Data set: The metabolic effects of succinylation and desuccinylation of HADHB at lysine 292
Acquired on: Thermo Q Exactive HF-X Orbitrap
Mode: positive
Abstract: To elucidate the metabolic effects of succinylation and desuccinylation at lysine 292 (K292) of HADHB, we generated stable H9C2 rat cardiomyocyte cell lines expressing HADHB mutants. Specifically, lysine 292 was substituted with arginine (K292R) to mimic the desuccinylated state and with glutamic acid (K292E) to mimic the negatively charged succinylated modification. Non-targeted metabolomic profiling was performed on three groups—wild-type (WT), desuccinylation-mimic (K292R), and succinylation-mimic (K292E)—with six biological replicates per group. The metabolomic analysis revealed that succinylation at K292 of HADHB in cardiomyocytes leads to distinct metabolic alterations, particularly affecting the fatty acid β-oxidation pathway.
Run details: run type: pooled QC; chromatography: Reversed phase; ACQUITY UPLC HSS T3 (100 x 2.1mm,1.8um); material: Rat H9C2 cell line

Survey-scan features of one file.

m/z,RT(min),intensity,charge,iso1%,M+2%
705.5902,6.61,6.4e7,1,29,-
482.3231,6.61,5.5e7,1,28,4
706.5360,6.61,4.9e7,1,44,-
298.3093,6.61,3.8e7,1,24,-
361.2734,6.61,2.3e7,1,23,-
750.5456,6.61,2.2e7,-,-,-
731.6091,6.61,1.9e7,-,-,-
724.5235,6.61,1.8e7,-,-,-
372.2916,6.61,1.4e7,1,26,-
772.5808,6.61,1.2e7,-,-,-
812.6053,6.61,1.1e7,-,-,-
732.5545,6.62,1.9e8,1,46,-
703.5726,6.62,1.3e8,1,47,-
526.2931,6.62,1.1e8,1,29,-
761.5822,6.62,7.4e7,-,-,-
759.5757,6.62,4.8e7,-,-,-
788.6109,6.62,4.2e7,1,51,-
810.5993,6.62,3.9e7,-,-,-
288.1999,6.62,2.3e7,1,22,-
806.5633,6.62,1.5e7,1,53,-
730.5293,6.62,1.4e7,-,-,-
747.5749,6.62,1.1e7,-,-,-
502.2936,6.63,1.7e8,1,27,6
734.5706,6.63,6.5e7,-,-,-
568.3370,6.63,5.3e7,1,37,-
420.3408,6.64,2.3e8,1,43,10
345.3086,6.64,1.2e7,-,-,-
544.3399,6.66,1.5e8,1,31,6
419.3342,6.66,6.1e7,-,-,-
875.6921,6.66,3.9e7,1,84,44
478.2947,6.66,1.7e7,1,29,-
520.3374,6.67,2.0e8,1,28,-
438.3525,6.67,1.1e8,1,45,13
784.5849,6.67,3.8e7,1,54,-
787.6012,6.67,3.4e7,-,-,-
762.5986,6.67,3.2e7,-,-,-
782.5704,6.67,2.6e7,1,41,-
735.5659,6.67,2.5e7,1,25,-
811.6017,6.67,1.9e7,-,-,-
701.5630,6.67,1.7e7,-,-,-
223.0639,6.67,1.4e7,-,-,-
720.5512,6.67,1.2e7,-,-,-
717.5946,6.67,1.1e7,-,-,-
760.5791,6.68,1.6e8,-,-,-
758.5662,6.68,1.0e8,-,-,-
808.5840,6.68,1.9e7,1,50,-
774.6018,6.68,1.1e7,1,44,-
217.1592,6.69,1.8e8,1,17,-
330.3371,6.69,4.3e7,1,22,-
200.2008,6.69,3.2e7,1,14,-
746.5666,6.69,2.8e7,-,-,-
718.5939,6.69,1.6e7,-,-,-
756.5515,6.69,1.4e7,-,-,-
137.0960,6.69,1.2e7,-,-,-
780.5478,6.69,1.1e7,-,-,-
751.5417,6.69,1.0e7,-,-,-
528.3085,6.72,8.7e7,1,29,6
508.3420,6.72,5.0e7,1,26,-
199.1685,6.73,6.2e7,1,16,-
366.2855,6.73,3.6e7,1,21,-
570.3566,6.73,3.5e7,1,38,-
184.0728,6.73,1.6e7,-,-,-
371.2393,6.73,1.2e7,1,23,-
410.3101,6.74,3.5e7,1,22,-
349.2575,6.74,1.8e7,1,19,-
454.3384,6.74,1.6e7,1,30,-
233.1537,6.74,1.3e7,1,15,-
277.2371,6.74,1.3e7,-,-,-
415.2668,6.74,1.1e7,-,-,-
338.2895,6.76,6.5e7,1,20,4
321.2632,6.76,4.3e7,-,-,-
514.3933,6.76,2.6e7,1,27,-
338.1963,6.76,2.2e7,1,20,-
530.2854,6.76,1.4e7,1,28,-
343.2459,6.76,1.3e7,-,-,-
558.4222,6.76,1.3e7,1,32,-
526.5270,6.77,2.3e8,-,-,-
527.5337,6.77,1.6e8,1,24,4
525.5232,6.77,1.5e8,-,-,-
382.3148,6.77,1.0e8,1,22,5
426.3433,6.77,7.5e7,1,21,4
524.5156,6.77,4.3e7,-,-,-
276.1587,6.77,4.3e7,1,16,-
470.3670,6.77,4.1e7,1,24,-
291.1956,6.77,3.0e7,1,23,-
365.2904,6.77,2.3e7,-,-,-
387.2687,6.77,1.6e7,1,22,-
431.2954,6.77,1.0e7,1,24,-
523.5103,6.78,1.3e7,-,-,-
454.2922,6.81,4.0e7,1,22,-
321.1702,6.81,2.8e7,1,21,-
546.3561,6.81,2.3e7,1,33,-
145.0647,6.81,1.9e7,-,-,-
403.3602,6.82,3.2e9,1,25,4
496.3410,6.82,4.1e8,1,25,5
100.8379,6.82,3.0e7,-,-,-
100.8417,6.82,1.9e7,-,-,-
402.3533,6.82,1.4e7,-,-,-
341.2676,6.82,1.4e7,1,21,-
805.7166,6.82,1.1e7,-,-,-
